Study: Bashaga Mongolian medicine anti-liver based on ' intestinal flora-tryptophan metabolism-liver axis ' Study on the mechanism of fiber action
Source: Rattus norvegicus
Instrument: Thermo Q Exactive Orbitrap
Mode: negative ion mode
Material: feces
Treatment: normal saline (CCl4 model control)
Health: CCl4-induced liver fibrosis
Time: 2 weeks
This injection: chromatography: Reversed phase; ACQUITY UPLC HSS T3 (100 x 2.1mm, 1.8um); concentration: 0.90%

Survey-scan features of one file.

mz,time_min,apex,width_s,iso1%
146.9207,11.39,2.5e5,45,-
115.9152,11.39,2.3e5,32,-
600.5208,11.39,2.2e5,21,-
134.8989,11.39,1.4e5,24,-
186.9105,11.39,1.1e5,45,-
134.8893,11.39,1.0e5,17,-
160.9345,11.39,9.7e4,13,-
145.9256,11.39,9.7e4,41,-
136.0253,11.39,8.6e4,26,-
115.9519,11.39,7.6e4,28,-
169.8329,11.39,7.1e4,11,-
400.1474,11.42,3.1e5,6,-
138.8889,11.42,2.0e5,26,-
549.0865,11.42,1.8e5,15,45
328.0521,11.42,1.6e5,11,-
525.2884,11.42,1.5e5,13,27
115.9248,11.42,1.5e5,56,-
178.8427,11.42,1.5e5,26,-
367.9182,11.42,1.4e5,55,-
589.4472,11.42,1.4e5,26,56
326.1875,11.42,1.3e5,32,-
435.9053,11.42,1.3e5,11,-
216.9440,11.42,1.1e5,13,-
481.0987,11.42,9.7e4,6,-
128.9274,11.42,9.3e4,11,-
573.4521,11.42,7.9e4,34,-
259.9502,11.42,7.6e4,15,-
520.8828,11.42,4.0e4,43,-
621.4730,11.42,3.3e4,19,-
218.8759,11.46,1.8e5,39,-
115.8861,11.46,1.6e5,13,-
497.2940,11.46,1.5e5,13,-
452.8960,11.46,1.5e5,15,-
379.1562,11.46,1.5e5,21,-
134.8883,11.46,1.4e5,24,-
356.0469,11.46,1.2e5,17,-
485.2826,11.46,1.2e5,47,-
145.9177,11.46,9.2e4,17,-
507.4414,11.46,8.0e4,11,-
220.8725,11.46,6.6e4,17,-
134.8511,11.46,5.6e4,17,-
563.7981,11.46,3.0e4,28,-
450.9297,11.46,2.6e4,15,-
216.8798,11.49,3.2e5,28,-
102.9307,11.49,2.5e5,43,-
133.9224,11.49,2.2e5,34,-
177.9076,11.49,1.8e5,19,-
249.9967,11.49,1.7e5,86,-
248.9215,11.49,1.5e5,52,-
176.8425,11.49,1.5e5,13,-
374.8795,11.49,1.5e5,49,-
130.9278,11.49,1.3e5,17,-
264.9444,11.49,1.2e5,17,-
481.1237,11.49,1.1e5,24,-
544.8347,11.49,7.9e4,24,-
493.3512,11.49,7.6e4,11,-
510.3404,11.49,7.6e4,9,-
204.9313,11.49,6.5e4,28,-
166.0217,11.49,3.6e4,34,-
180.9886,11.49,2.8e4,15,-
463.2888,11.53,3.4e5,39,-
384.9085,11.53,3.3e5,30,-
396.1461,11.53,3.2e5,28,11
371.8611,11.53,2.2e5,34,-
159.9181,11.53,2.0e5,36,-
202.8566,11.53,1.5e5,28,-
541.8164,11.53,1.3e5,45,-
115.9531,11.53,1.3e5,28,-
163.9110,11.53,1.0e5,32,-
459.8575,11.53,1.0e5,24,-
268.7790,11.53,9.7e4,30,-
173.9647,11.53,9.3e4,15,-
444.0870,11.53,7.9e4,9,-
537.8735,11.53,6.7e4,32,-
115.9285,11.53,6.5e4,24,-
456.8390,11.57,2.3e5,34,-
199.8503,11.57,1.5e5,77,-
626.7935,11.57,1.1e5,51,-
519.2420,11.57,1.0e5,15,-
221.8741,11.57,9.3e4,11,-
651.0781,11.57,7.3e4,15,-
566.1009,11.57,7.1e4,39,-
180.9995,11.57,5.2e4,11,-
733.7527,11.57,2.9e4,11,-
198.8637,11.60,2.9e5,26,-
578.7456,11.60,5.1e4,21,-
493.7685,11.60,5.0e4,21,-
266.9847,11.60,4.5e4,51,-
219.8247,11.60,2.7e4,17,-
220.8458,11.60,2.6e4,15,-
471.2667,11.60,2.6e4,24,-
191.1070,11.60,2.4e4,49,-
231.9047,11.60,1.7e4,45,-
270.7783,11.64,9.6e4,28,-
360.7146,11.64,5.7e4,13,-
183.9159,11.64,5.5e4,64,-
410.1619,11.64,4.8e4,37,-
736.0550,11.64,4.3e4,13,-
302.8071,11.64,4.1e4,17,-
162.9390,11.64,2.5e4,15,-
593.4788,11.67,2.6e5,9,40
255.7906,11.67,1.6e5,13,-
497.2581,11.67,1.6e5,9,16
614.9521,11.67,1.3e5,19,-
244.8485,11.67,8.5e4,19,-
397.8136,11.67,8.5e4,19,-
596.9646,11.67,5.6e4,13,-
254.7938,11.67,5.4e4,9,-
332.9319,11.67,5.3e4,9,-
479.0809,11.67,4.8e4,11,-
509.3304,11.67,4.0e4,13,-
708.9380,11.67,2.5e4,13,-
615.4937,11.67,2.3e4,17,-
457.8393,11.67,2.1e4,13,-
213.9904,11.67,2.0e4,17,-
611.8889,11.67,1.9e4,30,-
235.9516,11.67,1.8e4,17,-
253.7936,11.71,3.0e5,11,-
106.0398,11.71,1.4e5,11,-
417.8728,11.71,8.0e4,56,-
535.8576,11.71,7.9e4,15,-
679.3501,11.71,7.4e4,15,-
222.8293,11.71,5.6e4,13,-
711.7708,11.71,5.5e4,24,-
818.7294,11.71,5.2e4,28,-
227.8299,11.71,5.1e4,43,-
482.7914,11.71,4.8e4,24,-
163.0252,11.71,4.8e4,43,-
231.8990,11.71,4.6e4,21,-
351.9622,11.71,4.5e4,11,-
737.7235,11.71,4.3e4,9,-
467.8435,11.71,4.2e4,39,-
903.7071,11.71,4.1e4,19,-
218.9007,11.71,3.4e4,41,-
118.9256,11.74,1.5e5,15,-
115.8869,11.74,4.9e4,19,-
258.9432,11.74,3.5e4,39,-
187.9085,11.74,3.4e4,30,-
238.8351,11.74,2.5e4,13,-
655.7884,11.74,2.2e4,13,-
436.9396,11.78,3.2e4,24,-
368.9371,11.82,1.1e5,17,-
521.2579,11.82,9.9e4,11,-
200.9541,11.82,6.5e4,15,-
245.8891,11.82,6.2e4,15,-
366.9398,11.85,3.5e5,17,-
558.9247,11.85,2.3e5,17,-
386.2372,11.85,2.1e5,21,21
328.0521,11.85,9.2e4,13,-
227.9062,11.85,8.8e4,68,-
146.9588,11.85,8.5e4,39,-
147.9619,11.85,8.5e4,52,-
223.8719,11.85,7.2e4,24,-
714.7888,11.85,4.3e4,30,-
572.8515,11.85,4.2e4,17,-
153.0043,11.85,1.9e4,30,-
237.8391,11.85,1.8e4,21,-
148.9691,11.92,1.5e5,92,-
243.9115,11.92,8.1e4,37,-
560.9214,11.92,6.8e4,17,-
471.2147,11.92,4.9e4,17,-
243.9105,11.92,4.9e4,21,-
356.9564,11.92,4.7e4,39,-
211.8820,11.92,4.3e4,13,-
410.2370,11.92,4.1e4,13,-
130.0398,11.92,4.0e4,13,-
400.8562,11.92,3.6e4,26,-
126.9354,11.92,2.3e4,15,-
147.0121,11.92,2.2e4,47,-
245.9082,11.92,2.0e4,11,-
101.9795,11.92,1.9e4,43,-
248.8934,11.96,2.4e5,64,-
137.0093,11.96,1.5e5,62,-
525.3256,11.96,1.0e5,11,-
224.8030,11.96,5.7e4,11,-
343.9208,11.96,5.3e4,19,-
240.9018,11.96,5.1e4,9,-
842.7594,11.96,4.4e4,26,-
230.8808,11.96,4.4e4,15,-
232.8807,11.96,3.7e4,15,-
318.9254,11.96,3.3e4,51,-
147.9691,11.96,1.7e4,15,-
502.8503,11.99,7.4e4,66,-
188.9032,11.99,6.4e4,54,-
620.8348,11.99,6.4e4,17,-
598.8537,11.99,2.0e4,30,-
385.8476,11.99,1.4e4,17,-
243.8941,12.03,2.1e5,66,-
353.2002,12.03,1.5e5,11,-
505.2630,12.03,1.0e5,9,-
511.2731,12.03,5.0e4,9,-
161.8836,12.03,4.9e4,21,-
404.9253,12.03,4.1e4,13,-
573.8577,12.07,7.2e4,34,-
150.8884,12.07,4.7e4,11,-
176.0457,12.07,1.4e4,11,-
450.8804,12.10,7.8e4,54,-
360.7147,12.10,7.5e4,26,-
441.9340,12.10,5.6e4,15,-
963.6238,12.10,4.9e4,19,-
566.2771,12.10,4.7e4,11,-
894.7712,12.10,4.7e4,24,-
743.8128,12.10,4.4e4,37,-
605.4793,12.10,3.7e4,13,-
243.7967,12.10,3.4e4,58,-
154.0400,12.10,2.0e4,11,-
493.3000,12.10,1.8e4,13,-
104.0240,12.10,1.8e4,21,-
980.6152,12.14,7.7e4,15,41
397.1686,12.14,4.6e4,9,-
402.8952,12.14,3.8e4,54,-
513.8754,12.14,3.2e4,30,-
261.8126,12.14,2.7e4,22,-
526.9116,12.17,3.6e4,17,-
211.0256,12.17,3.3e4,15,-
245.9042,12.21,1.6e5,21,-
121.0031,12.21,8.4e4,41,-
645.8361,12.21,8.1e4,17,-
140.0243,12.21,7.2e4,39,-
190.9370,12.21,5.7e4,11,-
757.7811,12.21,5.7e4,43,-
809.7958,12.21,5.1e4,21,-
233.9474,12.21,4.5e4,13,-
236.9790,12.21,4.3e4,15,-
487.8738,12.21,4.2e4,13,-
815.7911,12.21,3.8e4,30,-
123.9008,12.21,3.7e4,22,-
115.0024,12.21,1.7e4,26,-
196.0257,12.25,1.7e5,32,-
187.0253,12.25,1.0e5,24,-
241.8987,12.25,8.0e4,43,-
245.8892,12.25,7.9e4,34,-
118.0034,12.25,6.6e4,36,-
305.9262,12.25,4.9e4,26,-
164.0092,12.25,4.2e4,24,-
124.9538,12.25,3.4e4,26,-
183.0304,12.25,3.3e4,13,-
175.0253,12.28,6.7e4,11,-
131.0351,12.28,5.6e4,13,-
109.0030,12.28,5.1e4,21,-
109.9983,12.28,4.2e4,13,-
149.9870,12.28,3.7e4,17,-
119.0237,12.28,3.1e4,54,-
249.8916,12.32,3.3e5,49,-
911.7636,12.32,3.1e5,45,-
220.9480,12.32,2.9e5,43,-
453.3950,12.32,2.6e5,13,33
106.0033,12.32,2.5e5,34,-
365.9025,12.32,1.9e5,54,-
218.9055,12.32,1.9e5,34,-
141.0196,12.32,1.6e5,24,-
182.9184,12.32,1.6e5,28,-
121.9983,12.32,1.3e5,36,-
639.8408,12.32,1.3e5,30,-
996.7412,12.32,1.2e5,34,-
132.0191,12.32,1.2e5,30,-
203.0204,12.32,1.2e5,34,-
724.8188,12.32,1.1e5,11,-
159.8858,12.32,1.1e5,49,-
199.9011,12.32,9.7e4,45,-
144.0192,12.32,9.6e4,28,-
587.8273,12.32,8.9e4,26,-
552.8979,12.32,8.8e4,15,-
218.8760,12.32,8.7e4,9,-
198.9037,12.32,8.6e4,17,-
535.8577,12.32,8.5e4,34,-
328.0522,12.32,8.2e4,13,-
150.9904,12.32,8.0e4,19,-
362.7143,12.32,7.2e4,11,-
143.9210,12.32,7.2e4,17,-
171.0303,12.32,6.8e4,26,-
869.2733,12.32,6.4e4,9,-
195.9053,12.32,6.2e4,13,-
107.0237,12.32,6.2e4,21,-
672.8050,12.32,6.1e4,34,-
831.5930,12.32,5.7e4,9,-
146.0349,12.32,5.6e4,34,-
658.8351,12.32,5.5e4,15,-
145.0144,12.32,5.3e4,13,-
537.8735,12.32,5.3e4,13,-
382.9430,12.32,5.1e4,24,-
148.0141,12.32,3.4e4,21,-
266.0432,12.32,3.2e4,41,-
245.0215,12.32,3.1e4,13,-
141.9197,12.32,2.9e4,36,-
322.8938,12.32,2.9e4,32,-
158.0349,12.32,2.6e4,43,-
148.9981,12.32,2.4e4,17,-
232.9401,12.32,2.3e4,66,-
192.0307,12.32,2.3e4,26,-
387.9348,12.32,1.8e4,21,-
244.8964,12.35,3.2e5,51,-
169.0146,12.35,2.6e5,41,-
469.8860,12.35,2.3e5,62,-
197.9056,12.35,2.2e5,60,-
226.9087,12.35,1.9e5,17,-
142.9228,12.35,1.8e5,28,-
554.8634,12.35,1.8e5,47,-
186.9050,12.35,1.5e5,21,-
247.8986,12.35,1.5e5,49,-
243.8891,12.35,1.5e5,54,-
118.9256,12.35,1.3e5,21,-
475.8814,12.35,1.2e5,39,-
193.0862,12.35,1.2e5,39,-
390.9038,12.35,1.1e5,39,-
326.8344,12.35,1.1e5,30,-
228.9040,12.35,1.0e5,11,-
235.8434,12.35,1.0e5,26,-
146.9590,12.35,8.3e4,58,-
560.8587,12.35,8.1e4,24,-
139.9282,12.35,7.8e4,30,-
184.9140,12.35,7.6e4,11,-
328.8301,12.35,7.0e4,11,-
488.8806,12.35,7.0e4,17,-
114.0085,12.35,6.7e4,17,-
207.9141,12.35,6.5e4,19,-
245.8816,12.35,5.3e4,30,-
730.8138,12.35,5.1e4,21,-
186.0300,12.35,5.0e4,9,-
115.9268,12.35,3.7e4,11,-
133.9984,12.35,3.1e4,28,-
136.0141,12.35,3.1e4,17,-
505.2990,12.35,2.9e4,32,-
611.8883,12.35,2.8e4,11,-
212.0206,12.35,2.6e4,13,-
191.0355,12.35,1.9e4,28,-
473.8386,12.35,1.8e4,19,-
421.2265,12.39,1.4e5,13,-
250.8916,12.39,1.1e5,64,-
397.2264,12.39,5.3e4,17,-
163.9396,12.39,2.0e4,28,-
303.8836,12.42,8.9e4,36,-
197.0098,12.42,6.8e4,30,-
151.9976,12.42,5.5e4,15,-
117.0195,12.42,4.6e4,15,-
167.0352,12.42,3.8e4,19,-
790.7895,12.42,2.2e4,39,-
241.8488,12.42,1.9e4,30,-
179.0354,12.42,1.8e4,28,-
383.1894,12.46,1.8e5,6,-
199.0256,12.46,1.2e5,11,-
243.9947,12.46,5.8e4,21,-
236.8513,12.46,2.2e4,17,-
237.8390,12.46,1.8e4,13,-
578.9729,12.50,1.1e5,9,-
403.9029,12.50,6.5e4,32,-
378.1566,12.50,6.2e4,13,-
147.0189,12.50,2.2e4,32,-
486.8377,12.50,2.1e4,24,-
605.4788,12.50,1.8e4,19,-
249.9195,12.53,1.8e5,43,-
177.9076,12.53,8.5e4,26,-
314.8347,12.53,7.1e4,11,-
631.5255,12.53,6.9e4,8,-
582.9462,12.53,6.6e4,8,-
118.8984,12.53,6.6e4,11,-
166.9341,12.53,6.2e4,11,-
680.9435,12.53,5.0e4,13,-
818.7296,12.53,2.3e4,36,-
409.2050,12.57,1.9e5,9,-
106.0398,12.60,3.4e5,11,-
163.9110,12.60,9.9e4,39,-
626.7937,12.60,6.8e4,32,-
163.9168,12.60,5.4e4,15,-
711.7712,12.60,3.8e4,24,-
146.9174,12.60,2.7e4,23,-
150.8884,12.64,5.9e4,19,-
743.8118,12.64,3.1e4,11,-
654.7886,12.67,2.7e5,39,19
161.9390,12.67,5.8e4,26,-
200.9539,12.67,5.6e4,21,-
215.8454,12.67,5.4e4,19,-
705.8115,12.67,4.4e4,6,-
927.7359,12.67,2.1e4,13,-
235.8195,12.71,3.3e5,28,-
739.7658,12.71,2.0e5,32,25
237.8168,12.71,1.2e5,26,-
570.8112,12.71,7.6e4,24,-
511.2733,12.71,7.1e4,11,-
822.7006,12.71,6.8e4,21,-
220.8216,12.71,6.7e4,21,-
598.9164,12.71,6.1e4,15,-
624.9152,12.71,2.3e4,11,-
232.8250,12.74,1.6e5,28,-
824.7430,12.74,1.4e5,34,-
200.8854,12.74,1.4e5,28,-
261.8387,12.74,1.3e5,17,-
262.8389,12.74,2.2e4,11,-
343.9212,12.74,1.9e4,15,-
909.7202,12.78,9.3e4,26,-
203.8566,12.78,2.3e4,21,-
313.1646,12.78,1.3e4,13,-
569.8110,12.82,3.8e5,39,-
737.7231,12.82,9.4e4,22,-
994.6968,12.82,4.9e4,26,-
332.9316,12.82,4.4e4,15,-
253.7936,12.85,1.5e5,17,-
652.7457,12.85,1.4e5,19,-
255.7906,12.85,1.2e5,17,-
315.8784,12.85,8.8e4,19,-
218.8242,12.89,2.7e5,28,-
552.8211,12.89,9.4e4,11,-
202.8624,12.89,7.6e4,22,-
